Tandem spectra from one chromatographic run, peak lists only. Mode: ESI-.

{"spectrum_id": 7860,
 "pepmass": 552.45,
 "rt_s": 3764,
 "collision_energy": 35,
 "mz": [221.9753,456.1088,480.3244,486.0148,493.1562,505.8167,508.8887,514.3170,516.0136,534.4887],
 "intensity": [41,19,14,21,15,19,40,22,100,17]}

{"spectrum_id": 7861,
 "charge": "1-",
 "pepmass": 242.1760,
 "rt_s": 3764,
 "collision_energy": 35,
 "mz": [128.9726,181.1243,197.1824,199.1741,225.1756,226.2133,227.2626],
 "intensity": [2,9,4,11,41,100,2]}

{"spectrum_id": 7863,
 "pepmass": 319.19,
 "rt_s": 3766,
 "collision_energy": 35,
 "mz": [229.2584,241.2453,257.2740,275.0002,283.1171,285.1557,301.2815],
 "intensity": [2,13,15,6,13,2,100]}

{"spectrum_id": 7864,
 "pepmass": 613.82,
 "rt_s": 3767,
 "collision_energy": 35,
 "mz": [396.9074,541.0844,553.5555,567.1894,568.2369,569.4196,575.1418,584.1063,595.0637,596.2172],
 "intensity": [20,21,18,51,23,29,19,22,32,100]}

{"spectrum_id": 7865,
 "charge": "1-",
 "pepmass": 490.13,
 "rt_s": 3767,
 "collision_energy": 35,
 "mz": [281.2010,402.2853,410.1782,443.3499,444.0745,446.4134,454.1789,455.1096,472.2193,473.0660],
 "intensity": [3,3,6,6,4,4,100,3,2,5]}

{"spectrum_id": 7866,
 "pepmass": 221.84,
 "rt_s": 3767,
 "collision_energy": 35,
 "mz": [131.0152,155.0159,164.1973,175.8712,177.0752,179.1765,184.8771,186.0451,203.9789,204.9742],
 "intensity": [8,6,6,4,15,4,3,9,100,12]}

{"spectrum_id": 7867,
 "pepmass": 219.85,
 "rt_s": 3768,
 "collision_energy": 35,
 "mz": [145.0329,172.9319,174.0751,177.1441,183.0642,188.9554,192.1104,201.0019,201.8318,204.7818],
 "intensity": [8,28,5,5,11,6,8,30,100,12]}

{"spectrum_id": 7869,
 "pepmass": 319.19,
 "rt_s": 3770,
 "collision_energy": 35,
 "mz": [241.2485,257.2770,274.9263,283.2081,285.1179,301.2039],
 "intensity": [12,13,5,9,2,100]}

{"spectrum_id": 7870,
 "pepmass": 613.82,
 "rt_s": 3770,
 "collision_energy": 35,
 "mz": [250.8773,513.2479,517.7178,539.3304,567.6301,569.7805,575.3286,577.1269,595.1021,596.2199],
 "intensity": [36,47,39,48,94,69,29,37,100,54]}

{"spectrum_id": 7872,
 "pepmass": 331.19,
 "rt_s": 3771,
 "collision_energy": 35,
 "mz": [202.8706,215.1613,234.9776,261.1861,268.1012,287.1207,295.1578,313.3084,314.1020,315.0714],
 "intensity": [2,4,6,2,2,3,10,100,4,7]}

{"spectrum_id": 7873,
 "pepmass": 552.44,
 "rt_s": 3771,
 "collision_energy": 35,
 "mz": [221.8903,262.9263,456.1367,505.9459,509.0820,514.3091,516.0774,517.2349,525.2708,533.5276],
 "intensity": [49,14,100,76,18,33,42,24,31,16]}

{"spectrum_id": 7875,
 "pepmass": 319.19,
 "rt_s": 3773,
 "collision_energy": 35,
 "mz": [207.2009,241.2369,257.2311,273.0313,275.0938,283.0763,301.2368],
 "intensity": [4,5,12,2,5,3,100]}

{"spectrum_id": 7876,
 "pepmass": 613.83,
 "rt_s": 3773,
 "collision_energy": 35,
 "mz": [482.1452,507.9775,516.5629,525.1797,560.3835,567.1550,567.8221,591.4125,595.6446,596.3012],
 "intensity": [70,35,75,38,79,83,43,100,60,56]}

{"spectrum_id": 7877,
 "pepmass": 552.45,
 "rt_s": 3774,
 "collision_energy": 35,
 "mz": [219.9499,221.9468,462.3621,470.0542,507.1550,513.7134,514.3330,515.9791,517.4980,533.9559],
 "intensity": [34,88,49,25,36,28,37,100,29,99]}

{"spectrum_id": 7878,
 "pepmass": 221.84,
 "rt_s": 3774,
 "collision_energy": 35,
 "mz": [130.8244,147.1140,172.9555,174.7941,177.1979,191.0538,201.2092,203.0961,203.9488,205.2398],
 "intensity": [16,4,7,10,10,6,16,33,100,13]}

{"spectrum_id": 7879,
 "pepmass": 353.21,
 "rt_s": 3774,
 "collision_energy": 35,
 "mz": [209.0279,225.1994,262.9259,306.7576,307.8421,309.0179,316.1449,317.1667,335.2926,337.2625],
 "intensity": [6,8,4,16,5,19,8,14,100,10]}

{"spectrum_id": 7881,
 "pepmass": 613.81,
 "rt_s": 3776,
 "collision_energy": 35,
 "mz": [483.3704,541.4763,545.2329,568.0975,569.3859,570.2983,577.6490,587.8666,594.9892,595.8214],
 "intensity": [17,23,15,52,16,26,100,20,19,17]}

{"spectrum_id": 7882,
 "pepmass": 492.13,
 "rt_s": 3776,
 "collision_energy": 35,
 "mz": [305.0159,372.2962,404.3316,427.5149,445.3208,448.8961,453.7116,454.3672,455.1737,456.3348],
 "intensity": [8,4,3,3,27,7,9,37,20,100]}

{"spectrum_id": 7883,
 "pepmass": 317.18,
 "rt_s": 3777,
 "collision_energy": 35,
 "mz": [146.8836,255.1871,270.9610,273.0943,274.9789,281.2225,283.3028,299.3036,301.3714],
 "intensity": [3,3,4,5,2,21,2,100,2]}

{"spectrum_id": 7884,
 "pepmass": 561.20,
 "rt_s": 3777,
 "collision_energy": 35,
 "mz": [460.4292,465.4900,479.2498,488.2081,498.0710,514.3307,523.6620,525.0390,530.6105,542.8705],
 "intensity": [23,36,31,36,29,25,21,70,36,100]}

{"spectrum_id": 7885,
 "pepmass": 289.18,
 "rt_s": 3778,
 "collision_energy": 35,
 "mz": [209.2278,245.1986,271.2303,271.8526,273.2627],
 "intensity": [4,7,100,5,4]}

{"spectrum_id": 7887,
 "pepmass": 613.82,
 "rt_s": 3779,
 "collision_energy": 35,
 "mz": [439.3021,452.4594,454.9432,457.5164,512.7938,545.0312,568.0190,595.5159,596.5722,598.9294],
 "intensity": [29,31,43,32,36,33,93,65,78,100]}

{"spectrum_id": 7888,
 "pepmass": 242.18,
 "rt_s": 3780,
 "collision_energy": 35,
 "mz": [138.1842,169.8825,181.1492,197.9848,214.1967,224.0366,225.1443],
 "intensity": [4,3,87,2,3,13,100]}

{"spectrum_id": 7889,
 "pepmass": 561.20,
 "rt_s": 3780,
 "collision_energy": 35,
 "mz": [400.1604,415.0934,472.7255,476.9456,480.7551,493.7704,496.4548,515.1109,543.2237,543.9228],
 "intensity": [16,11,13,14,16,28,26,100,42,17]}

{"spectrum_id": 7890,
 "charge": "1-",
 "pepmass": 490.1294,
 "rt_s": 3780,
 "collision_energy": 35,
 "mz": [410.3279,445.5406,446.3354,447.7007,454.1577,455.8232,456.5122,473.6863,475.7784,476.7885],
 "intensity": [11,26,13,10,33,100,33,8,7,6]}

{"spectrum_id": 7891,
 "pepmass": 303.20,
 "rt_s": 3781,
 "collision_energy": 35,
 "mz": [183.2063,257.0173,267.0150,285.2330,287.0981],
 "intensity": [2,3,2,100,4]}

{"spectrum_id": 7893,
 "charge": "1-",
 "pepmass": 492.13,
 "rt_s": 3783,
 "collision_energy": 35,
 "mz": [343.2743,407.1846,427.1254,445.4453,446.4155,447.8157,454.2563,455.1801,456.2505,482.9836],
 "intensity": [2,3,3,17,4,5,58,5,100,4]}

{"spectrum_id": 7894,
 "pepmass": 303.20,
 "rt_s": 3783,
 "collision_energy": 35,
 "mz": [223.2412,241.0776,259.0753,285.2234],
 "intensity": [3,4,3,100]}

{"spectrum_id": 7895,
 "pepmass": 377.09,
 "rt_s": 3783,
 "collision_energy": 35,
 "mz": [161.1244,263.3167,296.2898,307.3823,331.0774,332.1566,333.2171,341.2727,358.3410,359.3282],
 "intensity": [56,23,24,23,35,30,38,39,22,100]}

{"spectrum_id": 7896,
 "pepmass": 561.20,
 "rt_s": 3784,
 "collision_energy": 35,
 "mz": [210.2667,424.6636,476.8748,514.9433,517.0151,523.2016,525.2260,532.2741,542.3990,546.5548],
 "intensity": [16,24,39,50,73,22,90,29,100,35]}

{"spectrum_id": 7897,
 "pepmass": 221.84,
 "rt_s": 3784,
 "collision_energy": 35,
 "mz": [115.1017,131.0494,149.0549,154.9068,159.1965,161.1741,165.1033,187.8212,192.9370,205.1326],
 "intensity": [14,15,20,28,52,17,17,15,100,58]}

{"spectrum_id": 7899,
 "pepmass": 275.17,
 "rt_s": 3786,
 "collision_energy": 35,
 "mz": [257.1860,259.1792],
 "intensity": [100,3]}

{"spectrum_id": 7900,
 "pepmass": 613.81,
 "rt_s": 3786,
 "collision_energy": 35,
 "mz": [311.0852,329.2366,496.8814,509.5398,519.3857,555.5045,569.2081,578.2636,595.0811,596.2234],
 "intensity": [83,28,25,100,23,32,47,29,36,33]}

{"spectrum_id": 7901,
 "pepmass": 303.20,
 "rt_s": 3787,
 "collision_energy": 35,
 "mz": [227.1501,241.0767,267.0587,285.2232,287.3423],
 "intensity": [2,3,3,100,3]}

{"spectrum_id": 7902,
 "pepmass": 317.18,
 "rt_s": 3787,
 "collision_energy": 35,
 "mz": [255.1816,273.1775,281.2475,283.2639,299.2257,301.0208],
 "intensity": [4,2,18,2,100,3]}

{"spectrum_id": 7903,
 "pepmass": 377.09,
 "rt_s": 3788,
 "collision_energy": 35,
 "mz": [161.0923,179.0122,278.2598,297.2821,309.3436,331.2802,332.1217,333.0120,341.3809,359.2818],
 "intensity": [42,45,16,57,16,22,14,40,27,100]}

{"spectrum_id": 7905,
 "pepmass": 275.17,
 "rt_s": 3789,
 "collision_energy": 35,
 "mz": [257.1535,259.3052],
 "intensity": [100,2]}

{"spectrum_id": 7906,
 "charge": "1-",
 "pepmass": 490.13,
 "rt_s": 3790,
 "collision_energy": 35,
 "mz": [343.0405,371.9370,400.1748,422.2072,443.2574,444.3036,446.7374,452.2179,454.3025,455.2283],
 "intensity": [5,4,4,4,8,10,4,9,100,7]}

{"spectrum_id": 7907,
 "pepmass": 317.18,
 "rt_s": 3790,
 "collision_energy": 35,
 "mz": [270.9044,281.2610,283.1111,299.2933],
 "intensity": [5,22,3,100]}

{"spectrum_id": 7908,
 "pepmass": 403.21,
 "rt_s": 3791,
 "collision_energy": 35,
 "mz": [225.0702,267.2230,289.2604,306.9695,327.1957,357.3932,365.1939,367.3957,374.2204,385.3680],
 "intensity": [13,11,10,16,11,19,24,17,10,100]}

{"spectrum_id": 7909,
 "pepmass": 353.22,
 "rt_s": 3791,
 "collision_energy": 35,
 "mz": [237.1336,257.2343,259.2896,283.1649,307.0782,309.1091,316.0974,317.1407,335.3199,337.3250],
 "intensity": [6,5,5,6,3,5,6,12,100,15]}

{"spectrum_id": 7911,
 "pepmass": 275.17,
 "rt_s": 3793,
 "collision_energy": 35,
 "mz": [257.1501],
 "intensity": [100]}

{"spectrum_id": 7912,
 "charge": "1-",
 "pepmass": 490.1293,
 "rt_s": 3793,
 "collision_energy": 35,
 "mz": [394.1157,423.1962,443.2993,444.2819,454.2442,455.3397,471.1142,472.3143],
 "intensity": [4,3,9,4,100,2,3,5]}

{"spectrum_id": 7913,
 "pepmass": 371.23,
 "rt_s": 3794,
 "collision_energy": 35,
 "mz": [184.9485,287.0124,295.1737,325.2461,327.0101,335.0800,336.1827,339.2540,353.2012,355.3734],
 "intensity": [4,5,3,8,12,9,4,12,100,7]}

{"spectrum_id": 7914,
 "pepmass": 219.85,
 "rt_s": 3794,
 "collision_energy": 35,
 "mz": [93.0837,146.9285,173.0170,176.1101,183.8842,189.1734,191.8834,201.0434,201.8555,202.8556],
 "intensity": [5,15,17,5,7,4,10,23,100,11]}

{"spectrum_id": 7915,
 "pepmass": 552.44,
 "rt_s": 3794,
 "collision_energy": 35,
 "mz": [221.9235,420.2742,454.0728,456.2465,460.3036,464.2812,508.1187,516.1228,533.9866,535.1328],
 "intensity": [58,18,21,34,36,20,19,100,41,27]}

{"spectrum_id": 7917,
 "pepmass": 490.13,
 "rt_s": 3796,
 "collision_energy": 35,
 "mz": [443.7480,444.4752,446.2227,452.2968,454.2771,455.3109,469.2269,471.6805,473.3092],
 "intensity": [19,9,3,12,100,8,2,8,4]}

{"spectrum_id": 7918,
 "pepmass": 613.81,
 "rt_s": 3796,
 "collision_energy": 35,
 "mz": [273.2464,427.6723,458.3607,481.2977,539.2958,552.3543,554.5920,568.2182,577.5737,578.3098],
 "intensity": [34,26,50,26,100,23,23,48,89,39]}

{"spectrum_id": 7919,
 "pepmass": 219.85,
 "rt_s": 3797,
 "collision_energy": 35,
 "mz": [148.1678,172.9213,173.8951,175.9936,183.0631,191.1060,202.0337,204.1386,212.0738,213.9251],
 "intensity": [6,100,9,8,32,7,84,7,5,5]}

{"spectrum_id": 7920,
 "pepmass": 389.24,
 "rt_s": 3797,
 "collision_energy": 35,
 "mz": [252.7804,259.1407,342.9706,343.9918,345.2811,346.0217,347.0539,353.2617,371.1695,372.4518],
 "intensity": [6,11,11,5,21,11,6,28,100,10]}

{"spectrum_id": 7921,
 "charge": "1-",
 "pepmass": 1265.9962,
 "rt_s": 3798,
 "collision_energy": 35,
 "mz": [1106.0244],
 "intensity": [100]}

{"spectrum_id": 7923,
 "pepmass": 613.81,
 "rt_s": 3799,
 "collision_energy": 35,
 "mz": [458.9294,473.3125,526.1438,541.7612,553.0867,567.2866,568.2829,585.0181,595.3694,596.0731],
 "intensity": [31,33,31,77,35,77,71,47,61,100]}

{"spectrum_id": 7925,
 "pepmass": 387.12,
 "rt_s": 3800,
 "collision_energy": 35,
 "mz": [161.1142,313.3466,327.3885,341.2090,343.1689,345.1621,351.2998,368.6766,369.3135,371.4433],
 "intensity": [23,8,8,65,13,8,32,33,100,13]}

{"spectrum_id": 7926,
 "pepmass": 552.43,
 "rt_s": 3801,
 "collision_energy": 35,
 "mz": [221.9620,454.0808,456.2330,457.3492,504.3251,514.2542,516.0958,534.1318,534.8760,543.0056],
 "intensity": [42,19,91,16,20,35,100,53,55,20]}

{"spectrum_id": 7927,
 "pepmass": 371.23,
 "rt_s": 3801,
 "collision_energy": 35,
 "mz": [277.3482,297.0741,309.0756,325.1228,326.1718,327.1553,330.0810,336.1882,353.2924,355.4353],
 "intensity": [3,3,5,12,3,3,3,3,100,4]}

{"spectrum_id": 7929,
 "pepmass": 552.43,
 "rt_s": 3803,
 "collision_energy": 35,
 "mz": [453.9141,456.3027,460.0486,490.8408,500.0532,506.0446,506.7798,514.0024,516.0293,534.0660],
 "intensity": [12,28,16,13,13,27,26,29,100,43]}

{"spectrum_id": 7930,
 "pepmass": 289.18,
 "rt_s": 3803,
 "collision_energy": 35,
 "mz": [245.1601,247.2382,271.2007,273.2249],
 "intensity": [2,2,100,3]}

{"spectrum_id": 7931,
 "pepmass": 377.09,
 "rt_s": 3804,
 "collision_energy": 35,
 "mz": [161.1277,179.1573,297.2371,325.0968,331.1209,333.0555,341.2779,355.2425,359.3574,360.0318],
 "intensity": [45,60,59,45,70,87,100,87,88,44]}

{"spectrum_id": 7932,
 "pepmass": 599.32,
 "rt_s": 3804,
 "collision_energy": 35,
 "mz": [241.2243,283.2507,315.1925,536.0384,539.2773,541.2553,552.5090,553.2154,563.3449,580.7709],
 "intensity": [48,100,30,36,26,35,45,22,45,43]}

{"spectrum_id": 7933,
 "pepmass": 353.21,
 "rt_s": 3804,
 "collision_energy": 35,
 "mz": [182.9578,217.2492,295.1118,309.0764,311.7142,315.3126,315.9532,317.2223,335.2701,337.3641],
 "intensity": [3,3,3,6,3,4,4,9,100,22]}

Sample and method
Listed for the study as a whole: food metagenome, blank sample
Mass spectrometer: LTQ-FT (Thermo Fisher Scientific)
Run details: organism: food metagenome; food: Yogurt
Dataset: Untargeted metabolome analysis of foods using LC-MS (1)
